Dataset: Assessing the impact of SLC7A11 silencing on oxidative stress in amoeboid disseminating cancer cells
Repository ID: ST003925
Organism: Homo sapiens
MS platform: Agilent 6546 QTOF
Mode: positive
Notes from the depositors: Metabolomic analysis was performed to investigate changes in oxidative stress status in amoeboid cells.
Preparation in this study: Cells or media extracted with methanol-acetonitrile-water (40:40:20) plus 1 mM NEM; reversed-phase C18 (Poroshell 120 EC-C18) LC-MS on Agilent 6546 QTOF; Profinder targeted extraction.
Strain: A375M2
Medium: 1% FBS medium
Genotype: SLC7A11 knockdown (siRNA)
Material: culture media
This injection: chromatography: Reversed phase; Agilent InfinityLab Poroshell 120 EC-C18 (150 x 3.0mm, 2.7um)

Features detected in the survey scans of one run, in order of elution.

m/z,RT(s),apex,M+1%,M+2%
329.075,485,1.4e4,-,-
307.093,485,1.1e4,-,-
169.132,485,1.0e4,-,-
365.178,485,9.6e3,-,-
595.253,485,9.5e3,29,-
153.064,485,6.9e3,-,-
326.049,485,6.3e3,-,-
143.080,486,1.4e4,-,-
385.241,486,9.3e3,-,-
398.047,486,8.2e3,-,-
155.080,486,7.9e3,-,-
247.072,487,1.9e4,-,-
341.129,487,1.3e4,-,-
184.005,487,1.2e4,-,-
196.915,487,1.0e4,-,-
132.010,487,1.0e4,-,-
130.064,488,1.7e4,-,-
253.079,488,1.6e4,-,-
291.036,488,1.1e4,-,-
174.020,488,1.1e4,-,-
304.093,488,8.1e3,-,-
273.093,488,7.3e3,-,-
460.981,488,6.5e3,-,-
335.093,488,6.3e3,-,-
321.141,489,2.3e4,25,-
485.354,489,2.0e4,32,-
102.090,489,2.0e4,-,-
249.121,489,1.8e4,21,-
247.106,489,1.5e4,-,-
250.150,489,6.3e3,-,-
116.940,490,2.5e4,-,-
106.064,490,1.4e4,-,-
309.152,490,9.5e3,-,-
160.074,490,7.8e3,-,-
235.105,490,7.3e3,-,-
176.970,491,3.9e4,-,-
134.059,491,3.4e4,11,-
151.061,491,2.7e4,-,-
144.064,491,2.0e4,-,-
275.100,491,1.9e4,18,-
180.928,491,1.6e4,-,-
198.072,491,1.2e4,-,-
283.125,491,7.1e3,-,-
150.054,491,6.4e3,-,-
291.131,492,1.6e4,-,-
122.059,492,1.4e4,-,-
123.067,492,1.1e4,-,-
121.050,492,6.9e3,-,-
161.017,492,6.7e3,-,-
231.110,493,7.0e3,-,-
246.932,494,8.0e3,-,-
450.807,494,7.2e3,-,-
433.135,495,4.3e4,22,11
390.878,495,3.5e4,-,-
455.116,495,1.1e4,-,-
229.153,495,6.5e3,-,-
248.063,495,6.3e3,-,-
394.107,496,1.7e4,18,17
434.841,496,1.0e4,-,-
490.984,496,9.6e3,-,-
140.949,496,8.3e3,-,-
566.840,496,7.6e3,-,-
102.924,498,2.7e4,-,-
412.859,498,1.8e4,-,-
258.168,498,7.8e3,-,-
158.968,498,6.3e3,-,-
236.898,499,3.5e4,-,-
298.868,499,1.5e4,-,-
144.100,499,1.4e4,-,-
214.926,500,1.5e4,-,-
141.101,500,1.0e4,-,-
218.938,500,1.0e4,-,-
152.069,501,1.5e4,-,-
350.165,501,1.3e4,28,-
428.825,502,2.0e4,-,-
258.879,502,8.5e3,-,-
196.915,503,1.2e4,-,-
281.097,504,1.9e4,-,-
309.141,504,1.3e4,16,-
413.138,504,1.3e4,22,-
717.269,504,1.2e4,34,-
162.074,504,6.6e3,-,-
302.889,504,6.1e3,-,-
100.111,505,3.6e4,9,-
291.131,505,1.7e4,23,-
374.902,505,8.9e3,-,-
157.082,505,8.3e3,-,-
321.149,505,7.1e3,-,-
136.060,506,1.6e4,-,-
188.090,507,1.9e4,-,-
215.137,507,1.3e4,17,-
419.186,507,1.2e4,19,-
142.085,507,1.1e4,-,-
298.094,507,9.7e3,-,-
156.100,507,8.6e3,-,-
197.088,507,8.4e3,-,-
397.205,508,4.7e4,29,-
656.052,508,4.2e4,27,7
106.039,508,3.3e4,-,-
177.062,508,3.0e4,-,-
